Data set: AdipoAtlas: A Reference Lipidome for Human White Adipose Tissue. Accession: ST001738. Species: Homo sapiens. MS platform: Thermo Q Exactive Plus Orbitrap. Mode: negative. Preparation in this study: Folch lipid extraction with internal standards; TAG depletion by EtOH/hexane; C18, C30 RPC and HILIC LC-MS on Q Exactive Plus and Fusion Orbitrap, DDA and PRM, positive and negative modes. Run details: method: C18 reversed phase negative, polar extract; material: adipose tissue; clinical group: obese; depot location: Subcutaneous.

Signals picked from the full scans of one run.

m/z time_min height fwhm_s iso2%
116.928 0.50 6.9e5 2 -
203.937 0.50 2.4e5 2 -
115.921 0.50 2.0e5 3 -
226.054 0.50 1.6e5 14 -
324.846 0.50 1.3e5 7 -
153.900 0.50 1.2e5 2 -
118.041 0.50 9.1e4 18 -
211.063 0.50 5.9e4 3 -
191.929 0.51 1.2e6 3 -
292.869 0.51 1.1e6 2 -
207.918 0.51 1.1e6 3 -
180.900 0.51 1.1e6 11 -
353.849 0.51 1.1e6 3 -
480.793 0.51 9.7e5 2 -
340.854 0.51 8.9e5 2 -
337.859 0.51 8.6e5 3 -
628.719 0.51 8.5e5 2 27
143.939 0.51 6.7e5 3 -
136.910 0.51 6.6e5 13 -
321.872 0.51 6.2e5 2 -
101.952 0.51 5.9e5 3 -
103.949 0.51 5.8e5 3 -
163.929 0.51 5.8e5 3 -
187.942 0.51 5.8e5 3 -
100.905 0.51 4.9e5 4 -
148.919 0.51 4.8e5 3 -
350.910 0.51 4.3e5 2 -
239.903 0.51 4.2e5 5 -
309.864 0.51 4.0e5 2 -
218.868 0.51 3.7e5 2 -
182.896 0.51 3.5e5 11 -
100.904 0.51 3.5e5 4 -
194.924 0.51 3.1e5 2 -
486.784 0.51 2.9e5 2 -
240.911 0.51 2.7e5 2 -
158.975 0.51 2.6e5 2 -
312.860 0.51 2.5e5 3 -
324.834 0.51 2.5e5 5 -
394.793 0.51 2.4e5 2 -
626.724 0.51 2.3e5 2 -
196.885 0.51 2.3e5 2 -
332.868 0.51 2.3e5 2 -
340.835 0.51 2.0e5 3 -
339.857 0.51 2.0e5 3 -
157.087 0.51 2.0e5 8 -
294.869 0.51 1.9e5 2 -
143.071 0.51 1.8e5 11 -
138.907 0.51 1.8e5 23 -
558.713 0.51 1.8e5 3 -
698.654 0.51 1.8e5 2 -
290.873 0.51 1.8e5 2 -
232.932 0.51 1.8e5 3 -
263.866 0.51 1.7e5 2 -
421.797 0.51 1.6e5 2 -
349.867 0.51 1.6e5 2 -
250.858 0.51 1.5e5 3 -
171.103 0.51 1.4e5 7 -
304.869 0.51 1.3e5 2 -
918.509 0.51 1.3e5 2 -
386.841 0.51 1.3e5 4 -
670.658 0.51 1.2e5 3 -
316.869 0.51 1.2e5 3 -
412.784 0.51 1.2e5 3 -
626.648 0.51 1.1e5 2 -
149.937 0.51 1.1e5 3 -
303.861 0.51 1.1e5 2 -
291.872 0.51 1.1e5 3 -
131.071 0.51 1.0e5 12 -
150.916 0.51 9.7e4 3 -
398.759 0.51 9.6e4 6 -
221.983 0.51 9.6e4 4 -
342.815 0.51 9.4e4 8 -
150.934 0.51 9.1e4 3 -
342.852 0.51 9.0e4 3 -
152.895 0.51 8.7e4 2 -
479.711 0.51 8.5e4 3 -
494.789 0.51 8.2e4 2 -
157.931 0.51 7.8e4 2 -
656.714 0.51 6.8e4 3 -
118.943 0.51 6.7e4 4 -
916.513 0.51 6.6e4 2 -
178.904 0.51 6.5e4 10 -
274.859 0.51 6.5e4 2 -
298.855 0.51 5.8e4 2 -
279.848 0.51 5.7e4 3 -
162.933 0.51 5.7e4 4 -
217.860 0.51 5.6e4 3 -
511.792 0.51 5.3e4 4 -
297.243 0.51 5.2e4 6 -
254.826 0.51 4.9e4 5 -
172.958 0.51 4.7e4 3 -
465.786 0.51 4.4e4 2 -
199.134 0.51 3.7e4 4 -
470.765 0.51 3.7e4 4 -
103.920 0.52 9.9e5 3 -
424.783 0.52 9.4e5 2 -
552.723 0.52 9.1e5 2 -
325.854 0.52 7.0e5 3 -
187.929 0.52 6.4e5 3 -
145.931 0.52 6.4e5 4 -
453.786 0.52 6.3e5 4 12
264.874 0.52 6.2e5 2 -
280.869 0.52 6.2e5 2 -
481.791 0.52 5.7e5 2 -
163.941 0.52 5.7e5 4 -
700.649 0.52 5.3e5 2 37
406.793 0.52 5.2e5 2 -
298.835 0.52 4.5e5 7 -
434.757 0.52 4.3e5 2 -
672.654 0.52 4.1e5 2 -
333.859 0.52 4.1e5 2 -
352.853 0.52 3.9e5 3 -
305.860 0.52 3.8e5 4 -
498.784 0.52 3.8e5 3 -
260.863 0.52 3.7e5 2 -
121.029 0.52 3.5e5 8 -
233.931 0.52 3.4e5 5 -
179.936 0.52 3.0e5 4 -
348.859 0.52 2.9e5 2 -
205.936 0.52 2.9e5 4 -
142.896 0.52 2.8e5 3 -
436.755 0.52 2.7e5 2 -
404.846 0.52 2.0e5 13 -
279.861 0.52 1.9e5 2 -
278.853 0.52 1.9e5 2 -
161.926 0.52 1.8e5 3 -
351.853 0.52 1.8e5 3 -
586.708 0.52 1.8e5 3 -
300.832 0.52 1.7e5 7 -
407.791 0.52 1.6e5 2 -
333.866 0.52 1.6e5 2 -
124.004 0.52 1.6e5 9 -
658.638 0.52 1.6e5 2 -
422.788 0.52 1.5e5 3 -
413.791 0.52 1.5e5 3 -
104.928 0.52 1.5e5 3 -
444.786 0.52 1.4e5 3 -
104.929 0.52 1.4e5 2 -
438.835 0.52 1.4e5 2 -
164.842 0.52 1.4e5 3 -
772.578 0.52 1.4e5 2 -
360.756 0.52 1.4e5 2 -
325.833 0.52 1.4e5 6 -
451.791 0.52 1.3e5 4 -
162.878 0.52 1.3e5 2 -
550.727 0.52 1.3e5 2 -
362.875 0.52 1.2e5 3 -
285.908 0.52 1.2e5 5 -
208.932 0.52 1.2e5 4 -
205.923 0.52 1.1e5 4 -
544.690 0.52 1.1e5 4 -
442.794 0.52 1.1e5 2 -
344.853 0.52 1.1e5 3 -
327.830 0.52 1.0e5 6 -
674.655 0.52 1.0e5 3 -
311.862 0.52 9.9e4 2 -
362.754 0.52 9.9e4 2 -
309.856 0.52 9.9e4 8 -
804.568 0.52 9.9e4 2 -
551.726 0.52 9.9e4 2 -
323.859 0.52 9.1e4 3 -
105.936 0.52 9.0e4 4 -
632.715 0.52 8.8e4 2 -
776.649 0.52 8.5e4 3 -
254.866 0.52 8.5e4 3 -
141.056 0.52 8.3e4 12 -
288.827 0.52 8.0e4 2 -
266.874 0.52 7.9e4 3 -
210.876 0.52 7.3e4 3 -
355.849 0.52 7.3e4 3 -
704.644 0.52 7.0e4 2 -
456.794 0.52 6.8e4 3 -
512.708 0.52 6.7e4 2 -
425.778 0.52 6.5e4 4 -
111.009 0.52 6.4e4 16 -
296.864 0.52 6.4e4 2 -
318.855 0.52 6.2e4 2 -
173.118 0.52 5.8e4 7 -
817.576 0.52 5.7e4 3 -
213.149 0.52 5.6e4 3 -
316.858 0.52 5.6e4 5 -
348.915 0.52 5.6e4 3 -
163.004 0.52 5.2e4 7 -
135.045 0.52 5.2e4 9 -
269.212 0.52 5.1e4 5 -
147.921 0.52 5.0e4 2 -
139.999 0.52 5.0e4 15 -
654.643 0.52 4.8e4 4 -
611.717 0.52 4.8e4 3 -
324.859 0.52 4.7e4 3 -
134.025 0.52 4.5e4 10 -
124.955 0.52 4.3e4 17 -
311.852 0.52 4.2e4 8 -
150.002 0.52 4.1e4 19 -
622.706 0.53 2.6e5 5 -
252.829 0.53 1.8e5 6 -
395.780 0.53 1.6e5 4 -
205.988 0.53 1.1e5 5 -
406.762 0.53 1.1e5 2 -
112.004 0.53 9.2e4 16 -
236.926 0.53 9.0e4 5 -
247.983 0.53 8.9e4 6 -
660.709 0.53 8.9e4 6 -
208.832 0.53 7.6e4 3 -
541.711 0.53 6.9e4 5 -
386.760 0.53 6.7e4 3 -
257.913 0.53 5.6e4 4 -
525.716 0.53 5.2e4 4 -
471.763 0.53 5.1e4 3 -
229.073 0.53 4.1e4 7 -
770.637 0.53 4.0e4 5 -
599.716 0.53 1.3e5 4 -
252.916 0.53 1.0e5 6 -
768.636 0.53 7.7e4 4 -
122.025 0.53 7.2e4 11 -
620.711 0.53 6.1e4 5 -
199.887 0.53 5.8e4 23 -
233.927 0.53 5.8e4 15 -
450.838 0.53 5.8e4 6 -
684.676 0.53 4.8e4 4 -
134.866 0.54 7.3e5 22 -
198.803 0.54 1.6e5 5 -
101.024 0.54 1.5e5 12 -
152.978 0.54 1.1e5 21 -
612.746 0.54 9.0e4 5 -
624.707 0.54 8.6e4 6 -
538.746 0.54 7.6e4 7 -
296.839 0.54 6.7e4 4 -
114.019 0.54 5.4e4 11 -
164.842 0.54 5.0e4 2 -
185.118 0.54 4.9e4 9 -
621.709 0.54 4.5e4 6 -
162.983 0.54 3.6e4 12 -
476.776 0.55 3.8e5 8 16
134.988 0.55 1.7e5 18 -
135.902 0.55 1.1e5 11 -
221.025 0.55 6.7e4 20 -
223.902 0.55 6.2e4 22 -
224.921 0.55 6.0e4 10 -
667.704 0.55 5.4e4 5 -
139.004 0.55 5.2e4 18 -
519.778 0.55 4.5e4 8 -
690.694 0.55 4.5e4 7 -
225.897 0.56 8.6e5 20 31
466.816 0.56 2.6e5 11 16
297.827 0.56 2.4e5 13 -
228.070 0.56 2.4e5 29 -
123.009 0.56 2.2e5 18 -
492.771 0.56 1.3e5 7 -
618.764 0.56 1.2e5 9 -
186.003 0.56 1.2e5 14 -
474.780 0.56 9.6e4 6 -
153.912 0.56 5.7e4 18 -
176.962 0.56 4.8e4 4 -
111.045 0.56 4.0e4 9 -
521.773 0.57 2.1e5 9 -
112.999 0.57 1.1e5 18 -
159.102 0.57 5.0e4 12 -
241.946 0.57 4.9e4 19 -
198.023 0.57 4.2e4 9 -
141.019 0.57 4.1e4 17 -
185.011 0.59 1.7e5 14 -
109.029 0.59 6.1e4 16 -
589.761 0.59 6.0e4 12 -
620.764 0.59 3.9e4 8 -
472.833 0.60 3.5e5 16 -
197.890 0.60 1.9e5 23 -
318.798 0.60 1.2e5 13 -
376.851 0.60 8.3e4 12 -
606.734 0.60 4.5e4 8 -
523.774 0.60 4.0e4 10 -
123.902 0.60 2.2e5 22 -
316.801 0.60 1.6e5 12 -
199.899 0.60 1.2e5 22 -
125.899 0.60 8.1e4 21 -
544.763 0.60 4.5e4 9 -
470.838 0.60 4.4e4 18 -
406.846 0.60 4.4e4 17 -
488.807 0.60 4.3e4 11 -
456.788 0.60 4.2e4 10 -
197.902 0.61 4.0e5 21 -
375.843 0.61 2.0e5 16 -
304.909 0.61 1.6e5 21 -
420.841 0.61 6.8e4 17 -
437.814 0.61 5.2e4 19 -
560.758 0.61 3.8e4 8 -
315.825 0.61 3.6e4 11 -
534.804 0.62 1.7e5 16 -
239.949 0.62 1.5e5 20 -
172.007 0.62 1.4e5 52 -
278.902 0.62 6.2e4 23 -
127.004 0.62 6.1e4 34 -
106.993 0.62 4.1e4 15 -
318.891 0.63 3.8e4 18 -
198.803 0.65 5.1e4 6 -
443.831 0.66 1.5e5 15 -
192.929 0.66 1.3e5 16 -
602.792 0.66 6.3e4 17 -
524.775 0.66 4.3e4 16 -
234.761 0.66 3.9e5 20 -
150.983 0.66 3.3e5 22 -
462.805 0.66 7.1e4 17 -
176.979 0.66 4.6e4 13 -
291.884 0.66 3.8e4 17 -
320.886 0.67 5.3e5 22 -
230.766 0.67 4.4e5 20 -
505.801 0.67 5.9e4 16 -
330.662 0.67 5.1e4 17 -
474.833 0.67 4.8e4 19 -
310.858 0.68 9.5e4 17 -
540.821 0.68 8.9e4 18 -
178.949 0.68 4.6e4 21 -
388.874 0.70 1.8e5 18 -
608.809 0.70 3.7e4 17 -
536.804 0.70 3.5e4 15 -
232.764 0.71 6.4e5 19 -
294.880 0.72 4.3e4 19 -
511.818 0.72 4.0e4 15 -
176.962 0.72 5.9e4 17 -
207.837 0.74 1.2e5 13 -
456.861 0.74 1.1e5 17 -
524.849 0.74 6.2e4 15 -
159.979 0.74 4.4e4 20 -
215.868 0.75 5.2e5 19 -
236.759 0.75 1.3e5 21 -
122.894 0.75 5.4e4 20 -
332.660 0.75 4.9e4 17 -
222.985 0.75 4.6e4 17 -
322.887 0.75 4.4e4 19 -
346.890 0.75 4.4e4 19 -
160.976 0.75 4.4e4 21 -
359.871 0.75 3.6e4 16 -
318.895 0.75 3.6e4 14 -
217.865 0.76 3.4e5 19 -
127.870 0.76 1.5e5 16 -
187.861 0.76 9.2e4 18 -
275.906 0.76 3.9e4 19 -
198.803 0.76 3.8e4 4 -
332.860 0.76 3.7e4 15 -
205.840 0.77 1.3e5 17 -
146.961 0.77 1.3e5 21 -
187.873 0.77 8.0e4 18 -
189.871 0.77 5.4e4 18 -
258.916 0.78 3.4e5 21 -
125.873 0.78 2.3e5 19 -
304.914 0.78 1.0e5 15 -
226.966 0.78 7.3e4 13 -
219.862 0.78 5.5e4 20 -
209.834 0.78 4.6e4 12 -
378.845 0.78 3.8e4 13 -
164.927 0.79 7.9e4 15 -
191.946 0.79 4.5e4 14 -
198.803 0.80 3.6e4 4 -
288.936 0.82 5.3e4 15 -
256.955 0.85 3.7e5 5 -
229.874 0.85 1.7e5 6 -
228.960 0.85 1.7e5 5 -
231.871 0.85 7.1e4 4 -
210.950 0.85 7.1e4 5 -
285.908 0.85 6.9e4 5 -
189.858 0.85 6.5e4 18 -
240.911 0.85 5.5e4 4 -
275.880 0.85 5.1e4 6 -
257.914 0.85 4.5e4 4 -
112.986 0.86 1.2e6 16 -
172.958 0.86 2.1e5 6 -
219.845 0.86 7.4e4 5 -
288.927 0.86 5.4e4 4 -
221.842 0.86 5.1e4 5 -
218.963 0.86 5.1e4 5 -
272.883 0.86 3.9e4 4 -
265.851 0.86 3.5e4 4 -
242.943 0.87 2.7e5 16 -
310.931 0.87 1.4e5 11 -
232.925 0.87 6.3e4 5 -
394.891 0.88 9.0e5 3 9
326.903 0.88 3.9e5 22 -
462.878 0.88 2.5e5 3 -
316.874 0.88 1.9e5 3 -
378.918 0.88 1.8e5 2 -
446.906 0.88 1.2e5 2 -
386.858 0.88 9.6e4 3 -
452.849 0.88 9.1e4 2 -
248.887 0.88 8.4e4 4 -
392.896 0.88 5.8e4 3 -
365.888 0.88 4.8e4 4 -
160.842 0.89 4.0e5 4 -
162.839 0.89 3.8e5 4 -
170.871 0.89 3.4e5 22 -
126.881 0.89 3.2e5 10 -
384.862 0.89 2.8e5 3 -
172.868 0.89 2.3e5 22 -
128.878 0.89 2.0e5 11 -
598.853 0.89 1.3e5 2 -
164.836 0.89 1.2e5 4 -
582.881 0.89 9.4e4 2 -
666.841 0.89 8.4e4 2 -
520.837 0.89 5.7e4 3 -
650.868 0.89 4.9e4 2 -
318.871 0.89 4.5e4 3 -
